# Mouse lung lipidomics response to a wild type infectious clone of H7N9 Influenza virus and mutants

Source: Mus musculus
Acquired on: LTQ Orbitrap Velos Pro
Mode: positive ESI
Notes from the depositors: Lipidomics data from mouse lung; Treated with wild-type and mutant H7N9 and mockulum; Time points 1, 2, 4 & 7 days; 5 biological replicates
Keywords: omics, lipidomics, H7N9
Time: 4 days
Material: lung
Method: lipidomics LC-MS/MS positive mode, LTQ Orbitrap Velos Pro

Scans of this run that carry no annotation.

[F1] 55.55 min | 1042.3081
Product m/z: 1027.152 1024.199 984.381 982.629 858.533 802.088 785.928 728.335 497.396 465.529
I(rel): 470 1000 240 312 446 484 231 227 225 254

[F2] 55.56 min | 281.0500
Product m/z: 266.926 264.918 263.144 245.179 239.133 235.199 221.085 207.090 139.081 122.989
I(rel): 129 312 1000 181 77 136 393 84 62 59

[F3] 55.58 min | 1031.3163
Product m/z: 968.170 507.071 506.021 505.093 432.143 431.071 430.115 374.082 357.093 283.034
I(rel): 745 345 1000 785 371 527 582 324 567 489

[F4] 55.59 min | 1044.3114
Product m/z: 1029.246 1028.184 1027.005 1026.400 1009.336 983.812 760.839 745.561 735.555 687.495
I(rel): 316 1000 389 651 468 371 298 310 346 339

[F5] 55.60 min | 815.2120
Product m/z: 771.495 674.520 673.516 652.535 651.534 186.077 185.077 184.073 164.008 120.966
I(rel): 53 258 529 87 139 43 102 1000 275 168

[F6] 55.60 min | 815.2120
Product m/z: 772.487 771.526 756.640 755.630 691.614 674.569 673.555 630.552 629.540 183.956
I(rel): 501 1000 97 172 60 448 800 399 276 306

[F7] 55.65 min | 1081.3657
Product m/z: 1064.881 1063.917 1050.021 1023.949 1006.131 893.754 868.606 777.697 596.420 349.284
I(rel): 1000 223 127 167 118 136 157 132 123 156

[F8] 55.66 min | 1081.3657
Product m/z: 1063.867 1062.890 1049.647 1021.684 963.431 907.637 825.706 807.715 672.614 625.474
I(rel): 1000 393 267 295 282 250 252 206 217 249

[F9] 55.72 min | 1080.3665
Product m/z: 1063.995 1062.843 1061.952 947.842 947.212 833.450 798.604 756.815 445.345 291.200
I(rel): 733 581 1000 395 405 354 425 441 428 359

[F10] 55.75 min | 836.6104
Product m/z: 651.542 184.990 184.030
I(rel): 157 128 1000

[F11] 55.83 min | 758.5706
Product m/z: 740.604 699.507 698.503 697.531 575.507 574.538 183.991
I(rel): 30 415 378 37 46 42 1000

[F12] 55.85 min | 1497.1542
Product m/z: 776.626 763.584 762.609 761.620 760.650 750.601 737.604 736.615 735.625 734.607
I(rel): 146 462 1000 932 417 144 359 887 963 458

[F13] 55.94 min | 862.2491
Product m/z: 803.610 677.620 445.151 429.159 371.041 355.137 341.085 281.056 267.060 184.010
I(rel): 135 120 556 346 437 301 175 212 153 1000

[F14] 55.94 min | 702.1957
Product m/z: 311.097 239.076 238.080 237.079
I(rel): 33 356 294 1000

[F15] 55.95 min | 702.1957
Product m/z: 685.018 387.099 357.069 313.072 312.034 311.024 239.008 238.002 237.002 206.990
I(rel): 49 72 46 109 61 159 459 375 1000 52

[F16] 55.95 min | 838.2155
Product m/z: 653.674 449.175 448.095 447.095 446.107 431.083 374.087 373.094 357.058 183.998
I(rel): 634 488 449 864 337 563 342 734 539 1000

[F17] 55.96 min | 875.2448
Product m/z: 857.762 856.793 816.634 815.684 814.701 813.889 691.451 689.727 578.440 184.169
I(rel): 670 736 744 1000 752 269 406 349 357 315

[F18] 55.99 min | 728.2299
Product m/z: 710.632 709.602 669.594 587.553 586.582 390.234 366.221 365.215 364.264 363.261
I(rel): 141 349 347 403 153 117 164 808 1000 216

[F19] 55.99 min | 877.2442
Product m/z: 859.774 817.617 816.550 813.878 561.384 560.336 534.393 504.435 478.421 300.111
I(rel): 615 942 674 312 299 355 300 732 855 1000

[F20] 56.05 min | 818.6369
Product m/z: 800.604 760.625 759.664 677.583 633.647 184.030
I(rel): 60 1000 36 327 104 125

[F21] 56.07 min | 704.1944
Product m/z: 241.073 240.077 239.076 238.080 237.079 225.055 223.063 184.073
I(rel): 90 168 832 419 1000 33 47 279

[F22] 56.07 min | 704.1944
Product m/z: 387.180 313.141 312.116 311.193 241.030 240.082 239.016 238.034 237.062 183.975
I(rel): 108 164 85 95 160 328 976 595 1000 248

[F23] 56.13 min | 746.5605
Product m/z: 703.510 605.556 604.599 603.559 577.558 183.990
I(rel): 80 1000 130 91 135 367

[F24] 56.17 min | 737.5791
Product m/z: 187.081 186.078 185.077 184.073
I(rel): 36 281 352 1000

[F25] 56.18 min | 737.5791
Product m/z: 186.970 185.996 184.977 184.012
I(rel): 39 330 443 1000

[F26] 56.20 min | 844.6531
Product m/z: 826.560 801.651 786.751 785.647 784.612 703.593 661.655 659.634 551.484 183.974
I(rel): 290 41 100 232 128 1000 54 930 44 283

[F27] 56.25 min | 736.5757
Product m/z: 186.078 185.077 184.073 125.000
I(rel): 104 260 1000 32

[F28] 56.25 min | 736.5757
Product m/z: 186.002 185.034 184.067
I(rel): 126 270 1000

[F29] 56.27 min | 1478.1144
Product m/z: 1435.181 1419.077 927.785 875.551 760.593 758.542 748.790 744.664 734.664 718.556
I(rel): 70 106 82 77 199 83 158 1000 600 404

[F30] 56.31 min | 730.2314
Product m/z: 711.688 681.188 670.489 653.179 589.590 588.608 579.199 311.050 237.008 183.983
I(rel): 73 1000 225 153 152 207 94 91 149 367

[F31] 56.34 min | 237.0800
Product m/z: 237.080 223.064 195.036 134.979 116.968
I(rel): 1000 37 665 65 534

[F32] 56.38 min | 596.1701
Product m/z: 400.985 355.070 344.976 299.062 285.010 281.051 266.999 239.095 221.084 149.045
I(rel): 244 681 159 389 1000 310 188 239 506 441

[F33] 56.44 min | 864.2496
Product m/z: 829.195 815.202 782.723 447.148 445.154 429.162 373.174 371.232 355.194 184.119
I(rel): 305 661 480 290 385 427 260 452 1000 487

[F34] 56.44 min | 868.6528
Product m/z: 850.595 833.254 819.269 810.641 809.765 808.823 783.789 683.683 357.093 184.020
I(rel): 212 122 69 1000 252 194 126 508 133 80

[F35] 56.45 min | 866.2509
Product m/z: 831.144 817.344 816.699 447.109 431.167 373.082 371.068 357.073 356.132 355.159
I(rel): 663 1000 504 541 385 526 392 684 331 754

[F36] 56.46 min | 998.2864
Product m/z: 980.770 980.021 963.072 938.774 503.128 429.128 371.127 355.067 341.034 281.094
I(rel): 218 148 1000 220 573 531 152 395 242 277

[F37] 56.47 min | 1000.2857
Product m/z: 982.799 965.242 505.126 504.205 431.122 371.177 357.034 355.215 281.959 280.995
I(rel): 295 1000 302 184 208 221 132 165 130 172

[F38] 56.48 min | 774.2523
Product m/z: 731.499 650.520 649.516 633.522 491.254 385.274 184.073 164.008 146.982 120.966
I(rel): 370 97 157 144 69 100 1000 193 99 79

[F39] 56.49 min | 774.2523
Product m/z: 731.555 650.576 649.592 633.590 445.149 429.097 390.291 371.106 355.082 184.022
I(rel): 1000 348 599 159 578 198 284 454 320 198

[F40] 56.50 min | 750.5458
Product m/z: 732.591 626.569 609.562 392.256 390.270 387.312 364.267 361.284 185.013 184.028
I(rel): 286 74 89 48 694 406 1000 143 82 329

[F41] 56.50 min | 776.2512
Product m/z: 733.504 732.502 634.524 392.292 390.277 387.289 385.274 185.077 184.073 164.008
I(rel): 35 116 49 40 48 196 158 37 1000 86

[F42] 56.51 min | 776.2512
Product m/z: 758.586 733.624 732.566 447.129 392.332 390.307 387.320 385.310 373.138 184.042
I(rel): 408 176 460 219 893 1000 373 314 163 275

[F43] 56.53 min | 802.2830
Product m/z: 784.672 783.864 743.593 742.650 445.103 416.327 413.391 390.314 371.119 184.021
I(rel): 1000 347 396 547 405 585 432 893 403 913

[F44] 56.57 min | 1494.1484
Product m/z: 1435.143 943.649 917.749 774.615 761.518 760.591 748.599 734.603
I(rel): 62 64 47 131 32 1000 135 968

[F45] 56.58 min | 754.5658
Product m/z: 695.452 571.470 549.486 391.312 390.309 389.305 365.265 364.262 184.074 146.982
I(rel): 188 464 202 699 1000 482 155 146 125 412

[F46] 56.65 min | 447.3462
Product m/z: 431.046 307.177 289.100 149.050 141.100 99.102 85.113
I(rel): 75 300 1000 59 700 158 170

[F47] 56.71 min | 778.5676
Product m/z: 760.621 637.590 394.289 393.297 392.331 390.289 389.338 387.298 386.298 385.296
I(rel): 474 181 484 943 645 1000 374 228 293 156

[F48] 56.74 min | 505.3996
Product m/z: 488.786 487.456 460.397 459.401 447.384 445.462 417.126 283.108 282.179 281.157
I(rel): 847 1000 711 219 587 270 463 541 224 315

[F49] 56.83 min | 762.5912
Product m/z: 185.968 184.999 184.004
I(rel): 107 261 1000

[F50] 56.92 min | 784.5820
Product m/z: 784.577 725.500 601.508 600.504 579.527 185.077 184.073 146.982
I(rel): 75 74 109 50 52 31 1000 125

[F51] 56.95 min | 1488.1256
Product m/z: 1470.096 1190.838 885.658 796.692 782.780 776.333 770.643 756.654 754.725 695.610
I(rel): 396 268 215 298 265 390 361 1000 929 285

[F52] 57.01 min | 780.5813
Product m/z: 597.485 575.502 391.312 390.309 389.306 293.304 184.073 146.982 104.107 95.086
I(rel): 241 108 208 337 177 65 1000 249 109 46

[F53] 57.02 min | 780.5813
Product m/z: 762.615 761.647 721.515 639.620 394.265 393.250 392.259 391.283 390.303 389.334
I(rel): 261 47 179 150 35 44 453 1000 878 166

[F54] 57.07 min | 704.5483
Product m/z: 366.267 365.264 364.261 341.296 340.293 339.290 315.280 314.277 313.273 184.073
I(rel): 91 172 102 685 1000 594 86 146 113 828

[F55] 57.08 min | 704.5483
Product m/z: 686.591 392.295 391.278 390.290 366.252 365.262 364.289 341.280 340.279 339.275
I(rel): 412 130 174 97 617 1000 678 193 258 171

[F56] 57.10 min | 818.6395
Product m/z: 800.597 775.522 774.542 760.607 759.582 758.511 677.578 676.592 633.578 183.985
I(rel): 398 302 182 716 688 239 680 169 781 1000

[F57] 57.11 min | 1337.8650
Product m/z: 1320.007 1318.846 1176.094 1135.050 1104.075 972.879 971.744 969.826 760.807 725.616
I(rel): 669 376 369 1000 534 534 309 431 360 303

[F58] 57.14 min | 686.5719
Product m/z: 359.030 357.068 293.304 292.300 268.291 267.288 266.285 237.078 184.073 149.045
I(rel): 58 55 95 100 112 919 1000 48 73 46

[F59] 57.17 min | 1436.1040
Product m/z: 1418.547 908.092 901.757 874.206 871.892 854.632 734.702 732.535 719.464 718.627
I(rel): 128 73 69 68 83 104 89 247 118 1000

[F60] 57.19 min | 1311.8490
Product m/z: 1294.011 1280.141 1197.817 1128.967 985.033 886.870 835.604 760.618 749.653 595.695
I(rel): 1000 276 649 270 290 281 422 273 265 277

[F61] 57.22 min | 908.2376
Product m/z: 359.028 355.070 341.018 299.062 285.010 281.051 267.000 225.043 223.063 149.045
I(rel): 408 1000 289 296 471 292 112 112 125 133

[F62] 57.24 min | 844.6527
Product m/z: 826.632 799.702 786.633 785.680 784.763 703.685 682.693 659.627 658.789 184.017
I(rel): 267 66 277 222 75 198 146 1000 72 199

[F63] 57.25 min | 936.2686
Product m/z: 918.939 917.928 876.595 729.049 519.089 445.079 429.154 371.105 355.090 281.094
I(rel): 514 560 648 524 504 886 1000 846 618 599

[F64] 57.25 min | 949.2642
Product m/z: 931.852 931.004 913.780 889.651 885.928 831.673 783.560 742.235 662.316 624.425
I(rel): 1000 382 265 405 367 359 295 370 235 302

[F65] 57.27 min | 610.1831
Product m/z: 418.996 415.037 400.985 355.070 299.062 285.010 281.052 239.095 221.085 149.045
I(rel): 57 97 122 1000 199 299 153 134 282 167

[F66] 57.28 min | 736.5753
Product m/z: 186.078 185.077 184.073
I(rel): 106 262 1000

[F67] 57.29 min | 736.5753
Product m/z: 186.008 185.027 184.034
I(rel): 133 332 1000

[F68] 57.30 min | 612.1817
Product m/z: 402.983 357.068 356.071 355.070 299.062 287.007 286.010 285.010 221.084 149.045
I(rel): 376 1000 402 590 409 731 411 971 670 726

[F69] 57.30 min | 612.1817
Product m/z: 595.127 579.140 373.079 357.728 357.043 356.109 355.121 283.073 281.055 221.083
I(rel): 51 81 57 55 1000 623 744 45 51 53

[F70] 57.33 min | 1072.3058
Product m/z: 1038.180 1036.885 504.162 503.167 446.174 430.082 429.099 356.094 355.076 281.126
I(rel): 1000 79 148 152 79 135 182 161 327 101

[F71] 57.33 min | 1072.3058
Product m/z: 1037.312 1036.078 503.068 445.093 429.092 371.060 355.054 341.029 281.049 267.009
I(rel): 1000 91 250 109 349 136 386 111 134 68

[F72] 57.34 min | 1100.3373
Product m/z: 1038.421 1037.774 504.144 503.093 445.173 430.121 429.081 356.216 355.133 281.065
I(rel): 296 184 333 408 220 474 635 380 1000 424

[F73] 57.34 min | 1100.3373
Product m/z: 1037.309 577.236 503.197 445.168 429.060 371.074 355.051 341.039 281.001 267.071
I(rel): 352 132 664 288 787 351 1000 257 333 193

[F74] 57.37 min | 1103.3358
Product m/z: 1040.342 1039.031 505.205 504.116 503.181 430.139 429.212 357.235 356.087 355.187
I(rel): 539 302 333 327 299 697 511 345 392 1000

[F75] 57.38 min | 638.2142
Product m/z: 621.032 581.351 560.703 519.088 503.236 429.137 355.122 311.368 309.344 283.309
I(rel): 597 73 80 1000 73 388 332 103 85 124

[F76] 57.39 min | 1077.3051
Product m/z: 1042.195 1040.451 506.203 505.136 432.224 431.188 358.090 357.149 356.119 355.092
I(rel): 1000 57 82 86 71 84 94 134 91 92

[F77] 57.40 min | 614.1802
Product m/z: 359.065 358.068 357.067 356.071 355.070 301.059 287.006 223.081 221.084 149.045
I(rel): 621 450 1000 268 203 221 298 233 241 253

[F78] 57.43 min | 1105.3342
Product m/z: 1042.140 506.065 505.215 432.165 431.156 373.179 358.145 357.077 356.135 355.104
I(rel): 1000 349 383 395 459 423 339 854 597 605

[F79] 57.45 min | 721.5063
Product m/z: 186.078 185.077 184.073 125.000
I(rel): 196 298 1000 36

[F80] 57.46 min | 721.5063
Product m/z: 703.757 700.062 597.616 580.700 578.703 552.501 479.386 186.084 185.037 184.063
I(rel): 85 32 43 126 41 53 57 257 374 1000

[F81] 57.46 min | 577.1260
Product m/z: 559.664 558.700 489.096 415.158 355.090 341.158 295.199 281.047 264.329 221.073
I(rel): 103 120 366 559 1000 54 55 375 134 679

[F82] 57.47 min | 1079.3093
Product m/z: 1044.387 1043.507
I(rel): 1000 365

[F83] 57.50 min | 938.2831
Product m/z: 903.233 889.228 887.933 503.175 445.167 429.130 371.202 355.105 341.095 281.071
I(rel): 467 626 85 71 212 1000 99 410 187 118

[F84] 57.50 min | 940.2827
Product m/z: 905.257 891.203 445.117 431.149 430.120 429.260 357.122 356.170 355.054 343.098
I(rel): 820 1000 112 503 211 178 207 175 439 115

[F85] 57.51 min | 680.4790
Product m/z: 663.575 662.510 624.568 583.610 563.698 561.576 557.549 539.603 441.236 279.256
I(rel): 1000 250 144 117 53 108 81 97 101 52

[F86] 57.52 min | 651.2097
Product m/z: 633.629 632.688 607.642 595.350 591.313 577.398 489.042 395.483 341.236 184.077
I(rel): 1000 310 187 257 180 266 364 226 760 463

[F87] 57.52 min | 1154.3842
Product m/z: 1137.988 1136.913 1120.228 1092.029 1080.042 1078.809 968.420 823.708 750.651 504.427
I(rel): 290 1000 407 324 273 407 322 302 335 391

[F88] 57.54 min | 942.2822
Product m/z: 907.291 893.337 884.465 671.502 655.301 446.277 445.237 431.090 359.060 358.186
I(rel): 732 1000 287 185 244 187 267 860 214 413

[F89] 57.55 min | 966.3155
Product m/z: 903.351 889.129 503.123 445.224 429.141 371.170 355.043 341.089 325.005 281.074
I(rel): 180 357 166 318 1000 198 641 194 74 162

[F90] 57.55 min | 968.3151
Product m/z: 905.385 891.206 445.182 431.137 430.134 429.203 371.176 357.114 355.191 341.105
I(rel): 551 804 280 682 467 1000 196 362 602 299

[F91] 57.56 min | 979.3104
Product m/z: 942.882 934.871 921.120 871.953 838.879 711.926 682.942 615.495 589.341 401.193
I(rel): 475 379 462 357 411 1000 356 408 399 370

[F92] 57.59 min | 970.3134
Product m/z: 893.364 447.447 432.201 431.048 430.167 373.103 358.269 357.102 356.131 342.007
I(rel): 695 383 429 1000 263 274 492 851 489 509

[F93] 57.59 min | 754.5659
Product m/z: 736.609 613.618 394.295 393.311 392.324 365.276 364.273 363.297 362.273 361.267
I(rel): 341 1000 562 939 634 135 103 162 229 144

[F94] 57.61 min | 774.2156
Product m/z: 731.529 651.619 633.557 445.090 414.267 390.282 371.145 311.039 237.049 184.001
I(rel): 1000 70 183 55 62 40 46 48 310 368

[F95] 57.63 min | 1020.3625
Product m/z: 1002.829 1001.812 988.476 961.802 932.323 925.303 687.793 675.873 609.052 551.056
I(rel): 1000 490 478 360 752 700 450 382 390 446

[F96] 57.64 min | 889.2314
Product m/z: 871.805 870.794 830.693 829.714 828.634 704.653 703.733 654.219 429.132 184.074
I(rel): 408 314 179 111 223 181 126 116 133 1000

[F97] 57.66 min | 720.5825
Product m/z: 579.596 480.362 479.375 185.987 185.031 183.991
I(rel): 218 44 41 130 289 1000

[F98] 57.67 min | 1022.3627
Product m/z: 1004.677 965.025 788.873 743.519 721.114 713.171 709.598 627.698 623.400 477.058
I(rel): 543 518 528 669 593 1000 718 909 457 564

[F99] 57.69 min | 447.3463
Product m/z: 431.054 307.163 289.079 148.935 141.044 99.106 85.108
I(rel): 446 325 1000 46 733 156 187

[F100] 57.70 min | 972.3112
Product m/z: 909.484 908.569 895.294 894.409 506.202 433.211 430.770 358.148 357.057 355.101
I(rel): 455 387 1000 404 395 514 542 587 311 343
